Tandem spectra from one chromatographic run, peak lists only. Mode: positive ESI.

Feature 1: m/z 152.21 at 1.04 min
ProductMz | Relative
55.08 | 0.02
85.61 | 0.04
87.09 | 0.02
88.09 | 0.02
97.11 | 0.22
97.12 | 0.05
98.61 | 0.03
99.61 | 0.09
102.16 | 0.02
106.12 | 0.09
108.63 | 0.18
110.14 | 0.10
111.13 | 0.03
116.08 | 0.04
128.17 | 0.09
134.11 | 0.06
134.19 | 0.02
135.16 | 0.05
139.90 | 0.02
152.17 | 0.02
152.21 | 1.00
152.26 | 0.03

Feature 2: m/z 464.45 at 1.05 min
ProductMz | Relative
74.17 | 0.09
94.44 | 0.04
141.89 | 0.04
152.21 | 0.06
173.54 | 0.11
173.55 | 0.05
304.25 | 1.00
305.26 | 0.06
309.11 | 0.05
319.11 | 0.07
322.28 | 0.08
333.14 | 0.05
337.14 | 0.06
418.40 | 0.20
423.22 | 0.04
436.43 | 0.11

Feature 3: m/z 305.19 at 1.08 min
ProductMz | Relative
152.22 | 0.06
164.05 | 0.18
173.54 | 0.05
174.04 | 0.13
182.08 | 0.14
192.07 | 0.37
209.09 | 0.04
210.10 | 0.09
215.11 | 0.05
220.09 | 0.05
227.12 | 0.26
254.13 | 1.00
255.14 | 0.09
259.14 | 0.17
264.46 | 0.11
265.14 | 0.05
277.17 | 0.26
282.16 | 0.12
283.16 | 0.22
305.46 | 0.07

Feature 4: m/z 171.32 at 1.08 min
ProductMz | Relative
55.11 | 0.24
57.13 | 0.04
72.12 | 0.74
83.17 | 0.18
89.16 | 0.53
130.11 | 0.03
131.10 | 0.06
171.32 | 1.00

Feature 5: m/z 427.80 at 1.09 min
ProductMz | Relative
71.16 | 0.68
83.13 | 0.10
85.19 | 0.76
86.19 | 0.05
99.22 | 0.05
101.16 | 0.54
111.15 | 0.67
129.18 | 1.00
147.21 | 0.63
173.54 | 0.24
265.19 | 0.04
269.48 | 0.51
287.51 | 0.08
401.72 | 0.04

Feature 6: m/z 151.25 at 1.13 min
ProductMz | Relative
81.15 | 0.05
87.09 | 0.42
89.15 | 1.00
93.16 | 0.07
96.10 | 0.38
98.61 | 0.49
105.17 | 0.05
110.13 | 0.10
114.08 | 0.23
123.20 | 0.05
132.10 | 0.12
133.22 | 0.05
151.24 | 0.07
151.25 | 0.08
151.26 | 0.05

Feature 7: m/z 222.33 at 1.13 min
ProductMz | Relative
55.00 | 0.08
58.12 | 0.16
71.01 | 0.04
89.04 | 0.04
91.14 | 0.08
96.07 | 0.12
112.08 | 1.00
113.08 | 0.07
119.17 | 0.13
130.11 | 0.14
135.18 | 0.13
140.10 | 0.54
141.10 | 0.07
158.13 | 0.21
159.13 | 0.05
163.20 | 0.05
178.30 | 0.11
222.33 | 0.30
222.41 | 0.04

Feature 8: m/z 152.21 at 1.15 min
ProductMz | Relative
78.87 | 0.06
85.61 | 0.24
88.09 | 0.08
89.15 | 0.06
90.15 | 0.08
97.11 | 1.00
99.61 | 0.25
106.12 | 0.25
108.62 | 0.47
110.14 | 0.08
110.17 | 0.09
110.18 | 0.06
111.13 | 0.08
116.08 | 0.31
117.09 | 0.08
128.17 | 0.06
134.11 | 0.18
152.17 | 0.09
152.21 | 0.73
152.22 | 0.33
152.23 | 0.06
152.26 | 0.08

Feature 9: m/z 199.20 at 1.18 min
ProductMz | Relative
55.11 | 0.06
72.12 | 0.08
74.17 | 1.00
83.17 | 0.08
100.17 | 0.28
112.08 | 0.04
114.10 | 0.05
115.09 | 0.05
116.08 | 0.04
130.11 | 0.41
148.14 | 0.25
158.13 | 0.09
158.15 | 0.09
158.31 | 0.11
171.18 | 0.05
173.54 | 0.04
173.55 | 0.04
176.16 | 0.08
199.38 | 0.34

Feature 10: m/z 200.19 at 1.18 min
ProductMz | Relative
55.99 | 0.57
73.01 | 0.11
74.17 | 0.05
77.01 | 0.05
91.04 | 0.08
97.06 | 0.26
108.06 | 0.08
114.08 | 0.05
115.09 | 1.00
116.09 | 0.07
118.08 | 0.22
129.08 | 0.09
131.11 | 0.08
132.11 | 0.16
136.08 | 0.39
136.10 | 0.06
154.11 | 0.11
159.12 | 0.27
173.54 | 0.05
200.34 | 0.05
200.38 | 0.04
200.40 | 0.07

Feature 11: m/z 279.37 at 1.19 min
ProductMz | Relative
57.13 | 0.04
149.17 | 0.36
166.25 | 0.03
167.26 | 0.03
173.54 | 0.02
201.25 | 0.02
219.27 | 0.45
279.37 | 1.00
279.49 | 0.06

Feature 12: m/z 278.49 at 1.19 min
ProductMz | Relative
57.13 | 0.04
116.08 | 0.06
149.17 | 0.48
151.21 | 0.32
166.25 | 0.84
170.10 | 0.04
173.54 | 0.05
201.25 | 0.17
214.13 | 0.09
219.27 | 0.58
238.11 | 0.04
278.49 | 1.00

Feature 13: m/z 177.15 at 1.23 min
ProductMz | Relative
53.99 | 0.08
55.99 | 0.43
57.09 | 0.08
73.01 | 0.06
85.99 | 0.06
91.04 | 0.17
95.18 | 0.07
105.09 | 0.11
113.09 | 0.07
115.09 | 0.62
121.15 | 0.07
121.22 | 0.08
126.09 | 0.09
136.08 | 0.06
136.16 | 0.06
138.12 | 0.06
149.17 | 1.00
154.11 | 0.13
173.54 | 0.15
177.15 | 0.11
177.23 | 0.07
177.30 | 0.06

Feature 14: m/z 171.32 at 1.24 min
ProductMz | Relative
55.11 | 0.22
72.12 | 0.76
83.17 | 0.22
89.16 | 0.60
126.09 | 0.04
149.12 | 0.11
171.27 | 0.03
171.32 | 1.00

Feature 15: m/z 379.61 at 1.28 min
ProductMz | Relative
71.16 | 0.07
105.14 | 0.06
204.28 | 0.04
232.31 | 0.78
233.31 | 0.11
250.33 | 1.00
251.34 | 0.15

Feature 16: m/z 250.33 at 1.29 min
ProductMz | Relative
99.08 | 0.06
105.14 | 0.35
124.10 | 0.08
168.13 | 0.11
177.25 | 0.07
186.11 | 0.05
203.27 | 0.08
204.28 | 0.43
222.31 | 0.07
232.31 | 1.00
250.33 | 0.34

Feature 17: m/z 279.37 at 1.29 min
ProductMz | Relative
57.13 | 0.03
149.17 | 0.31
166.25 | 0.03
167.26 | 0.03
201.25 | 0.02
219.27 | 0.37
279.37 | 1.00
279.49 | 0.06
279.51 | 0.02

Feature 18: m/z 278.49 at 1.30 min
ProductMz | Relative
116.08 | 0.06
149.17 | 0.45
151.21 | 0.37
166.25 | 0.92
170.10 | 0.04
173.54 | 0.04
201.25 | 0.20
214.13 | 0.12
219.27 | 0.61
278.49 | 1.00

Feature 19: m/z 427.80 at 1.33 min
ProductMz | Relative
71.16 | 0.64
72.16 | 0.04
83.13 | 0.05
85.19 | 0.70
101.16 | 0.60
111.15 | 0.06
111.15 | 0.57
112.16 | 0.04
129.18 | 1.00
147.21 | 0.66
148.21 | 0.05
173.54 | 0.09
173.55 | 0.14
242.55 | 0.04
269.48 | 0.41
270.48 | 0.07
287.51 | 0.07
337.09 | 0.04

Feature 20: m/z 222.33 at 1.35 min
ProductMz | Relative
55.00 | 0.07
58.12 | 0.18
71.01 | 0.07
91.14 | 0.12
96.07 | 0.09
112.08 | 1.00
113.08 | 0.07
119.17 | 0.16
130.11 | 0.19
135.18 | 0.09
140.10 | 0.53
141.10 | 0.09
158.13 | 0.24
159.13 | 0.04
163.20 | 0.07
178.30 | 0.13
222.33 | 0.36
222.41 | 0.05

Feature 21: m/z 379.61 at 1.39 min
ProductMz | Relative
71.16 | 0.09
105.14 | 0.05
115.19 | 0.05
152.21 | 0.07
173.54 | 0.20
232.31 | 0.39
233.31 | 0.72
250.33 | 0.43
251.34 | 1.00
252.34 | 0.06
307.16 | 0.11
335.19 | 0.05

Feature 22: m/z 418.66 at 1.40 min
ProductMz | Relative
71.16 | 0.56
85.19 | 0.30
101.16 | 0.08
111.15 | 0.20
129.18 | 0.24
146.85 | 0.05
147.21 | 0.16
149.17 | 1.00
167.20 | 0.04
173.54 | 0.13
178.50 | 0.04
183.28 | 0.11
201.31 | 0.60
329.49 | 0.12
401.61 | 0.36
402.62 | 0.05

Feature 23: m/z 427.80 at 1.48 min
ProductMz | Relative
71.16 | 0.80
83.13 | 0.10
83.17 | 0.05
85.19 | 0.72
95.56 | 0.04
99.22 | 0.09
101.16 | 0.68
104.99 | 0.04
111.15 | 0.65
129.18 | 1.00
130.19 | 0.07
141.30 | 0.05
147.21 | 0.83
173.54 | 0.11
269.48 | 0.57
270.48 | 0.09
287.51 | 0.12
314.37 | 0.05

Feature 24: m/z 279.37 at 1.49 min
ProductMz | Relative
57.13 | 0.03
149.17 | 0.38
166.25 | 0.03
167.26 | 0.03
173.54 | 0.03
219.27 | 0.42
279.37 | 1.00
279.49 | 0.06
279.51 | 0.02

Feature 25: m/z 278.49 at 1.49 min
ProductMz | Relative
57.13 | 0.06
116.08 | 0.05
149.17 | 0.52
151.21 | 0.36
166.25 | 0.88
170.10 | 0.06
173.54 | 0.05
201.25 | 0.21
214.13 | 0.14
219.27 | 0.64
278.49 | 1.00

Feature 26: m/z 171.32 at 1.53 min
ProductMz | Relative
55.11 | 0.24
72.12 | 0.88
83.17 | 0.24
89.16 | 0.61
108.06 | 0.06
126.09 | 0.05
131.10 | 0.05
149.12 | 0.12
171.32 | 1.00

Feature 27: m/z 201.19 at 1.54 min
ProductMz | Relative
60.10 | 0.04
73.01 | 0.06
114.08 | 0.12
116.09 | 0.16
132.10 | 1.00
134.12 | 0.08
150.13 | 0.61
156.13 | 0.06
160.13 | 0.21
173.17 | 0.09
178.16 | 0.25

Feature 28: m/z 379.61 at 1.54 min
ProductMz | Relative
71.16 | 0.08
105.14 | 0.05
204.28 | 0.05
232.31 | 0.84
233.31 | 0.13
250.33 | 1.00
251.34 | 0.16

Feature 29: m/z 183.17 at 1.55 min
ProductMz | Relative
57.00 | 0.16
73.01 | 0.24
91.04 | 0.13
114.08 | 1.00
119.09 | 0.11
132.11 | 0.56
142.10 | 0.12
155.14 | 0.07
160.13 | 0.19

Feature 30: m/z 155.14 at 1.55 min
ProductMz | Relative
73.01 | 0.87
73.15 | 0.06
91.04 | 0.73
109.07 | 0.10
114.08 | 1.00
132.10 | 0.26
155.31 | 0.10

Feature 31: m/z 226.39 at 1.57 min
ProductMz | Relative
85.04 | 0.48
89.15 | 0.48
91.14 | 0.11
99.06 | 0.09
100.07 | 0.19
103.07 | 0.11
114.08 | 0.11
117.09 | 0.31
118.10 | 0.93
121.10 | 0.06
133.22 | 0.23
144.10 | 0.14
144.14 | 0.26
158.15 | 0.13
162.13 | 0.40
162.17 | 0.34
195.32 | 1.00
199.22 | 0.06
226.32 | 0.13
226.38 | 0.08
226.42 | 0.06
226.44 | 0.06

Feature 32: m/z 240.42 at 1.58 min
ProductMz | Relative
58.90 | 0.06
69.80 | 0.06
80.59 | 0.06
80.69 | 0.06
89.15 | 0.33
114.10 | 0.71
115.10 | 0.46
119.92 | 0.06
130.11 | 0.90
131.11 | 0.20
133.22 | 0.14
148.14 | 0.22
149.14 | 0.09
158.13 | 1.00
159.13 | 0.39
173.54 | 0.23
176.16 | 0.36
177.16 | 0.38
191.11 | 0.06
195.32 | 0.85
240.38 | 0.08
240.47 | 0.07

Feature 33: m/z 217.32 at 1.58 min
ProductMz | Relative
55.11 | 0.02
55.99 | 0.07
97.06 | 0.09
101.16 | 0.03
111.15 | 0.05
115.09 | 0.28
129.18 | 0.03
133.11 | 0.04
136.08 | 0.04
155.22 | 0.08
173.25 | 0.08
177.15 | 0.51
195.18 | 0.07
217.32 | 1.00

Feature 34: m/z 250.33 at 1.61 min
ProductMz | Relative
99.08 | 0.06
105.14 | 0.29
124.10 | 0.10
168.13 | 0.04
173.54 | 0.15
177.25 | 0.11
182.28 | 0.05
186.16 | 0.09
203.27 | 0.10
204.14 | 0.10
204.28 | 0.42
222.31 | 0.06
227.18 | 0.07
232.31 | 1.00
250.33 | 0.38

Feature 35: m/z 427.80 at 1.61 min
ProductMz | Relative
71.16 | 0.71
83.13 | 0.11
85.19 | 0.77
86.19 | 0.04
99.21 | 0.04
101.16 | 0.70
109.21 | 0.04
111.15 | 0.82
129.18 | 1.00
130.19 | 0.05
147.21 | 0.68
148.22 | 0.05
173.55 | 0.09
245.98 | 0.04
269.48 | 0.60
270.48 | 0.04
287.51 | 0.10

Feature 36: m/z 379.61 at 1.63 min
ProductMz | Relative
71.16 | 0.09
105.14 | 0.05
146.85 | 0.04
146.85 | 0.04
152.21 | 0.04
232.31 | 0.50
233.31 | 0.77
250.33 | 0.39
251.34 | 1.00
252.34 | 0.06
289.14 | 0.10
317.16 | 0.06
363.67 | 0.05

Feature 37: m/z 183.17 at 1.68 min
ProductMz | Relative
59.00 | 0.07
79.13 | 0.10
85.04 | 1.00
97.16 | 0.08
103.07 | 0.28
107.19 | 0.11
114.08 | 0.08
115.70 | 0.07
117.09 | 0.64
118.10 | 0.73
121.08 | 0.26
121.10 | 0.20
121.22 | 0.08
126.11 | 0.13
132.10 | 0.09
144.12 | 0.07
144.14 | 0.11
149.24 | 0.09
162.13 | 0.08
162.17 | 0.08
173.54 | 0.14
173.55 | 0.19

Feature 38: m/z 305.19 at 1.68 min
ProductMz | Relative
113.17 | 0.08
114.18 | 0.06
146.02 | 0.08
152.22 | 0.15
164.05 | 0.45
173.54 | 0.16
174.04 | 0.38
182.08 | 0.06
192.07 | 0.51
209.09 | 0.18
227.12 | 0.07
236.10 | 0.53
241.11 | 0.09
254.13 | 1.00
259.14 | 0.11
264.13 | 0.11
264.46 | 0.26
265.14 | 0.18
277.17 | 0.18
282.16 | 0.16
305.46 | 0.09
305.48 | 0.06

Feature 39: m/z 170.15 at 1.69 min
ProductMz | Relative
55.99 | 0.24
93.15 | 0.06
97.06 | 0.05
115.09 | 1.00
129.08 | 0.32
138.12 | 0.07
147.11 | 0.27
147.13 | 0.04
170.27 | 0.20

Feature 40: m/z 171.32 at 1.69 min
ProductMz | Relative
55.11 | 0.24
72.00 | 0.04
72.12 | 0.79
83.17 | 0.22
89.16 | 0.47
90.03 | 0.03
108.06 | 0.06
131.10 | 0.15
149.12 | 0.06
171.27 | 0.03
171.32 | 1.00

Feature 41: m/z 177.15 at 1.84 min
ProductMz | Relative
55.99 | 0.46
67.63 | 0.07
73.01 | 0.07
75.12 | 0.08
79.79 | 0.07
91.04 | 0.16
93.16 | 0.07
101.33 | 0.07
113.09 | 0.12
115.09 | 0.69
121.15 | 0.08
121.16 | 0.10
121.22 | 0.11
133.11 | 0.11
136.08 | 0.12
137.09 | 0.07
149.17 | 1.00
154.11 | 0.12
173.54 | 0.41
177.15 | 0.16
177.27 | 0.12
177.30 | 0.12

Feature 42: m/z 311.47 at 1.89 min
ProductMz | Relative
71.16 | 0.05
72.45 | 0.04
89.86 | 0.04
109.21 | 0.05
122.54 | 0.04
135.18 | 0.72
153.21 | 0.08
161.26 | 1.00
163.88 | 0.05
173.54 | 0.08
177.23 | 0.10
191.30 | 0.04
203.31 | 0.04
205.22 | 0.05
209.32 | 0.66
237.35 | 0.46
255.38 | 0.14
270.55 | 0.11
293.47 | 0.07
311.47 | 0.94
311.57 | 0.04

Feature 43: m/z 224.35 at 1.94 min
ProductMz | Relative
57.00 | 0.06
73.01 | 0.11
91.04 | 0.06
93.16 | 0.16
114.08 | 1.00
121.18 | 0.06
132.11 | 0.55
142.10 | 0.33
155.14 | 0.07
156.13 | 0.06
160.13 | 0.56
165.22 | 0.10
183.17 | 0.06
224.35 | 0.23

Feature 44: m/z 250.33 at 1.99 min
ProductMz | Relative
99.08 | 0.07
105.14 | 0.27
124.10 | 0.05
173.54 | 0.16
177.25 | 0.09
186.16 | 0.09
203.27 | 0.09
204.14 | 0.08
204.28 | 0.49
222.31 | 0.07
227.18 | 0.10
232.31 | 1.00
250.33 | 0.36

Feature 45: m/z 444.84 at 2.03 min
ProductMz | Relative
71.16 | 0.36
74.12 | 0.06
85.19 | 0.52
96.21 | 0.08
101.16 | 0.35
111.15 | 0.38
129.18 | 1.00
136.44 | 0.06
147.21 | 0.48
168.81 | 0.06
173.54 | 0.20
218.31 | 0.06
225.06 | 0.06
269.48 | 0.63
282.14 | 0.06
287.51 | 0.20
288.51 | 0.06
315.35 | 0.06
359.39 | 0.08
418.88 | 0.06
427.80 | 0.21
432.95 | 0.06

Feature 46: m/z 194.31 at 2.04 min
ProductMz | Relative
58.12 | 0.24
71.01 | 0.32
89.04 | 0.30
89.06 | 0.06
105.14 | 0.04
107.07 | 0.05
107.16 | 0.11
110.07 | 0.07
112.08 | 0.78
112.10 | 0.12
114.08 | 0.04
130.11 | 0.49
135.18 | 1.00
138.20 | 0.09
149.21 | 0.20
153.15 | 0.05
171.14 | 0.06
173.54 | 0.23
194.27 | 0.05
194.29 | 0.06
194.31 | 0.93
194.35 | 0.04

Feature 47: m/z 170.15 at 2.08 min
ProductMz | Relative
55.99 | 0.29
93.15 | 0.06
97.06 | 0.05
115.09 | 1.00
129.08 | 0.41
138.12 | 0.09
147.11 | 0.26
147.13 | 0.07
170.23 | 0.05
170.26 | 0.18

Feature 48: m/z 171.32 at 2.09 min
ProductMz | Relative
55.11 | 0.22
57.13 | 0.03
72.12 | 0.66
83.17 | 0.21
89.16 | 0.47
108.06 | 0.07
126.09 | 0.03
131.10 | 0.12
149.12 | 0.07
171.32 | 1.00

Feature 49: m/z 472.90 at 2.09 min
ProductMz | Relative
88.08 | 0.25
112.96 | 0.25
116.76 | 0.23
153.97 | 0.23
156.90 | 0.20
171.67 | 0.25
172.85 | 0.20
173.54 | 0.75
173.55 | 0.65
200.26 | 1.00
211.95 | 0.23
228.13 | 0.23
290.63 | 0.23
365.17 | 0.23
376.02 | 0.22
420.35 | 0.21
421.06 | 0.22

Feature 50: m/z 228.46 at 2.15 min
ProductMz | Relative
55.99 | 0.10
57.13 | 0.07
91.04 | 0.04
95.18 | 0.05
102.07 | 0.04
114.08 | 0.13
115.09 | 0.12
119.09 | 0.12
120.09 | 0.34
126.14 | 0.09
136.08 | 0.05
142.10 | 0.06
146.10 | 0.04
146.17 | 0.03
164.10 | 0.24
164.13 | 0.11
173.54 | 0.04
182.13 | 0.06
187.14 | 0.08
210.37 | 0.07
228.26 | 0.06
228.46 | 1.00

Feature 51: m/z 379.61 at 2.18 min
ProductMz | Relative
71.16 | 0.07
105.14 | 0.05
232.31 | 0.80
233.31 | 0.10
250.33 | 1.00
251.34 | 0.15

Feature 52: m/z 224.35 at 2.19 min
ProductMz | Relative
57.00 | 0.09
73.01 | 0.06
79.13 | 0.04
93.16 | 0.13
98.07 | 0.09
114.08 | 1.00
121.18 | 0.05
132.10 | 0.18
142.10 | 0.59
160.13 | 0.24
165.22 | 0.09
224.35 | 0.22

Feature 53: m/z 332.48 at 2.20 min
ProductMz | Relative
62.76 | 0.05
80.59 | 0.04
99.08 | 0.12
105.14 | 0.06
149.21 | 1.00
150.21 | 0.05
173.54 | 0.08
207.07 | 0.16
234.42 | 0.04
242.28 | 0.04
250.13 | 0.05
251.11 | 0.04
269.14 | 0.13
287.16 | 0.05
292.16 | 0.06
309.21 | 0.08
332.54 | 0.14

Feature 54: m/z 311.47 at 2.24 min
ProductMz | Relative
62.57 | 0.04
63.40 | 0.05
71.16 | 0.08
129.43 | 0.04
135.18 | 0.73
151.08 | 0.04
153.21 | 0.06
161.26 | 0.94
173.54 | 0.16
177.23 | 0.12
187.75 | 0.05
209.32 | 0.63
223.33 | 0.05
237.35 | 0.43
255.38 | 0.12
270.55 | 0.14
293.47 | 0.08
311.47 | 1.00
311.53 | 0.07

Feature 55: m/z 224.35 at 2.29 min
ProductMz | Relative
57.00 | 0.06
73.01 | 0.10
79.13 | 0.05
91.04 | 0.05
93.16 | 0.16
114.08 | 1.00
121.18 | 0.08
132.11 | 0.53
142.10 | 0.34
155.14 | 0.06
156.13 | 0.05
160.13 | 0.56
165.22 | 0.11
183.17 | 0.06
224.35 | 0.29

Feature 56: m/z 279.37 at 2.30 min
ProductMz | Relative
57.13 | 0.04
149.17 | 0.38
166.25 | 0.03
167.26 | 0.02
201.25 | 0.02
219.27 | 0.43
279.37 | 1.00
279.49 | 0.05

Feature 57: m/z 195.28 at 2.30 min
ProductMz | Relative
69.11 | 0.03
72.01 | 0.06
73.01 | 0.15
89.15 | 0.27
91.04 | 0.09
110.07 | 0.04
110.18 | 0.09
113.08 | 0.10
114.08 | 0.42
115.09 | 0.03
132.10 | 0.09
133.22 | 0.07
138.20 | 0.69
195.28 | 1.00
195.32 | 0.05

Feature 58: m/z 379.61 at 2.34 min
ProductMz | Relative
71.16 | 0.06
105.14 | 0.06
232.31 | 0.79
233.31 | 0.11
250.33 | 1.00
251.34 | 0.15

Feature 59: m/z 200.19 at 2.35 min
ProductMz | Relative
55.99 | 0.43
73.01 | 0.07
91.04 | 0.08
97.06 | 0.05
108.06 | 0.06
115.09 | 1.00
118.08 | 0.05
126.09 | 0.08
129.08 | 0.06
136.08 | 0.26
138.12 | 0.08
147.11 | 0.05
154.11 | 0.17
159.12 | 0.17
173.54 | 0.05
177.15 | 0.11

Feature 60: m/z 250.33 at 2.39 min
ProductMz | Relative
99.08 | 0.07
105.14 | 0.29
124.10 | 0.07
173.55 | 0.11
177.25 | 0.06
186.16 | 0.06
203.27 | 0.08
204.14 | 0.09
204.28 | 0.31
222.31 | 0.05
227.18 | 0.10
232.31 | 1.00
250.33 | 0.28

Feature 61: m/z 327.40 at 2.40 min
ProductMz | Relative
77.08 | 0.03
95.11 | 0.06
95.14 | 0.05
99.08 | 0.56
152.21 | 0.06
153.22 | 0.09
161.26 | 0.04
173.54 | 0.05
175.17 | 0.07
207.09 | 0.07
208.09 | 0.03
225.12 | 0.03
228.32 | 0.04
229.33 | 0.04
233.27 | 0.21
235.12 | 0.03
251.30 | 0.13
263.14 | 0.08
264.14 | 0.05
327.40 | 1.00
327.58 | 0.03
327.59 | 0.03

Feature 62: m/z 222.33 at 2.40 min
ProductMz | Relative
58.12 | 0.56
59.13 | 0.05
61.37 | 0.04
71.01 | 0.12
89.04 | 0.06
91.14 | 0.29
107.16 | 0.08
112.08 | 1.00
113.08 | 0.09
118.16 | 0.08
119.17 | 0.39
130.11 | 0.58
135.18 | 0.31
140.10 | 0.29
141.10 | 0.09
158.13 | 0.53
159.13 | 0.10
163.20 | 0.18
173.54 | 0.17
178.30 | 0.41
222.33 | 0.89
222.41 | 0.12

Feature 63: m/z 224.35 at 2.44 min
ProductMz | Relative
57.00 | 0.07
58.12 | 0.05
73.01 | 0.12
79.13 | 0.06
91.04 | 0.06
93.16 | 0.20
114.08 | 1.00
121.19 | 0.08
132.11 | 0.53
142.10 | 0.35
155.14 | 0.07
156.13 | 0.06
160.13 | 0.62
165.22 | 0.12
183.17 | 0.05
224.35 | 0.34

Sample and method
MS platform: Orbitrap ID-X
Method: Orbitrap ID-X, positive mode, MS2
Run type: pooled QC
Project: DOM Interlab-LCMS 2021 - lab13
Accession: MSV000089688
